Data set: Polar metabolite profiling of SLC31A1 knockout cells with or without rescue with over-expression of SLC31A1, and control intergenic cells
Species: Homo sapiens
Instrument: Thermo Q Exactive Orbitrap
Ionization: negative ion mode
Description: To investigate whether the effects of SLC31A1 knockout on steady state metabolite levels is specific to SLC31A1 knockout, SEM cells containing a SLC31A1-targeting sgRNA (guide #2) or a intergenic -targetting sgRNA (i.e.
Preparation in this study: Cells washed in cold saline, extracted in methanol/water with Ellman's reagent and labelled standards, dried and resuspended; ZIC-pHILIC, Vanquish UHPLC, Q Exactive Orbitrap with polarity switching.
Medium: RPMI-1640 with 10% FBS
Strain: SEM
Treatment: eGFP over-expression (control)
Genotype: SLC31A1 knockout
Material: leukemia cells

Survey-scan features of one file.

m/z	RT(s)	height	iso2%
209.003	391	3.0e5	-
157.062	393	1.2e6	-
144.030	393	4.0e5	-
89.027	393	3.6e5	-
226.018	393	3.0e5	-
139.051	394	9.4e5	-
122.025	394	6.4e5	-
83.025	394	3.5e5	-
459.907	398	6.4e5	-
297.883	399	5.0e5	-
167.994	399	4.3e5	-
568.982	399	3.0e5	-
75.009	401	9.4e5	-
72.993	402	1.1e6	-
395.015	402	3.2e5	-
458.903	404	3.6e6	-
428.932	404	8.0e5	-
498.951	404	4.3e5	-
199.991	404	3.5e5	-
123.902	404	3.3e5	-
299.966	405	3.1e5	-
460.901	406	1.9e6	-
232.925	406	4.4e5	-
394.916	406	4.0e5	-
154.947	406	3.8e5	-
395.180	406	3.7e5	-
309.916	406	3.5e5	-
418.942	406	3.1e5	-
148.994	407	1.1e6	-
163.025	407	1.1e6	-
141.017	407	1.0e6	-
136.040	409	8.1e5	-
134.047	409	4.0e5	-
495.976	409	3.5e5	-
99.007	410	5.6e5	-
194.906	414	1.2e6	-
168.012	414	3.4e5	-
201.025	415	1.6e6	-
217.083	415	5.7e5	-
213.013	415	4.9e5	-
434.128	417	2.6e6	-
394.944	417	2.2e6	-
279.060	417	6.3e5	-
335.043	417	5.5e5	-
151.981	417	5.2e5	-
395.171	417	4.1e5	-
261.042	418	6.9e5	-
163.025	418	2.9e6	-
128.037	418	2.7e6	-
364.960	418	1.4e6	-
227.961	418	1.1e6	-
100.004	418	9.8e5	-
468.965	418	6.9e5	-
99.009	418	5.4e5	-
466.002	418	4.3e5	-
307.048	418	4.1e5	-
245.971	418	3.6e5	-
364.809	418	3.0e5	-
537.010	420	6.2e5	-
266.999	420	4.5e5	-
569.976	420	3.2e5	-
752.972	420	3.6e6	23
595.976	420	3.6e6	14
173.009	420	3.2e6	-
386.973	420	2.8e6	-
760.964	420	2.6e6	32
116.035	420	2.2e6	-
774.960	420	1.8e6	-
378.988	420	1.7e6	-
782.946	420	1.6e6	24
117.019	420	1.5e6	-
318.064	420	1.5e6	-
133.014	420	1.5e6	-
122.007	420	9.7e5	-
142.015	420	8.9e5	-
130.015	420	8.6e5	-
651.091	420	8.2e5	-
129.032	420	7.5e5	-
373.018	420	7.2e5	-
319.048	420	6.9e5	-
201.040	420	6.4e5	-
111.020	420	5.7e5	-
134.049	420	5.2e5	-
235.046	420	4.8e5	-
421.014	420	4.7e5	-
342.983	420	4.5e5	-
402.946	420	4.2e5	-
442.969	420	4.1e5	-
256.094	420	4.1e5	-
229.035	420	3.7e5	-
198.985	420	3.6e5	-
95.025	420	3.5e5	-
472.943	420	3.5e5	-
462.922	420	3.4e5	-
368.982	421	1.3e6	-
291.008	421	1.0e6	-
291.053	421	9.1e5	-
567.020	421	9.0e5	-
229.959	421	7.8e5	-
348.074	421	7.3e5	-
377.073	421	5.9e5	-
559.034	421	4.0e5	-
241.020	422	2.9e6	5
87.009	422	2.6e6	-
119.035	422	1.3e6	-
125.036	422	1.2e6	-
162.041	422	1.1e6	-
91.249	422	1.1e6	-
292.011	422	1.0e6	-
150.017	422	9.5e5	-
255.996	422	9.1e5	-
203.067	422	9.1e5	-
359.002	422	8.1e5	-
349.059	422	7.9e5	-
74.025	422	7.1e5	-
187.072	422	7.1e5	-
123.015	422	6.8e5	-
183.041	422	6.7e5	-
183.013	422	6.0e5	-
275.041	422	5.8e5	-
155.010	422	5.7e5	-
98.025	422	5.0e5	-
185.057	422	4.8e5	-
139.015	422	4.6e5	-
309.047	422	4.5e5	-
395.063	422	4.4e5	-
233.030	422	4.4e5	-
248.021	422	4.2e5	-
557.018	422	4.1e5	-
263.041	422	3.7e5	-
226.036	422	3.3e5	-
422.030	422	3.2e5	-
260.981	422	3.2e5	-
297.009	422	3.2e5	-
324.018	423	5.9e5	-
536.960	423	5.9e5	-
139.999	423	2.7e6	-
167.005	423	2.5e6	-
150.002	423	2.1e6	-
197.030	423	2.0e6	-
140.986	423	1.5e6	-
381.970	423	1.1e6	-
230.048	423	1.1e6	-
124.991	423	1.0e6	-
172.025	423	9.8e5	-
153.031	423	9.3e5	-
217.035	423	9.2e5	-
122.025	423	7.8e5	-
101.024	423	7.4e5	-
215.020	423	7.0e5	-
466.913	423	5.0e5	-
123.020	423	4.9e5	-
234.062	423	4.0e5	-
111.009	423	3.8e5	-
387.977	423	3.8e5	-
207.051	423	3.7e5	-
199.991	423	3.7e5	-
393.050	423	3.7e5	-
586.993	423	3.6e5	-
625.950	424	3.5e6	14
520.964	424	6.3e5	-
259.977	425	1.5e6	-
527.008	425	1.4e6	-
166.054	425	8.8e5	-
296.476	425	7.3e5	-
534.994	425	5.9e5	-
274.481	425	5.9e5	-
247.027	425	5.6e5	-
114.020	425	4.8e5	-
173.026	425	4.7e5	-
275.980	425	4.4e5	-
630.982	425	3.9e5	-
156.030	425	3.9e5	-
231.032	425	3.6e5	-
187.025	425	3.1e5	-
277.037	426	1.9e6	-
276.041	426	5.0e5	-
168.013	426	3.4e5	-
251.997	426	3.0e5	-
554.984	428	1.3e6	-
553.987	428	3.2e5	-
394.987	428	1.3e6	-
660.957	428	8.9e5	15
557.985	428	8.8e5	-
304.048	428	5.9e5	-
319.042	428	3.5e5	-
105.019	430	2.7e6	-
114.056	430	1.5e6	-
259.027	430	1.0e6	-
75.010	430	9.8e5	-
427.000	430	6.6e5	-
333.027	430	6.5e5	-
442.960	430	6.1e5	-
558.978	430	4.4e5	-
178.983	430	3.9e5	-
323.976	430	3.1e5	-
321.019	431	5.4e5	-
71.014	431	3.4e6	-
363.038	431	3.0e6	-
258.985	431	2.2e6	-
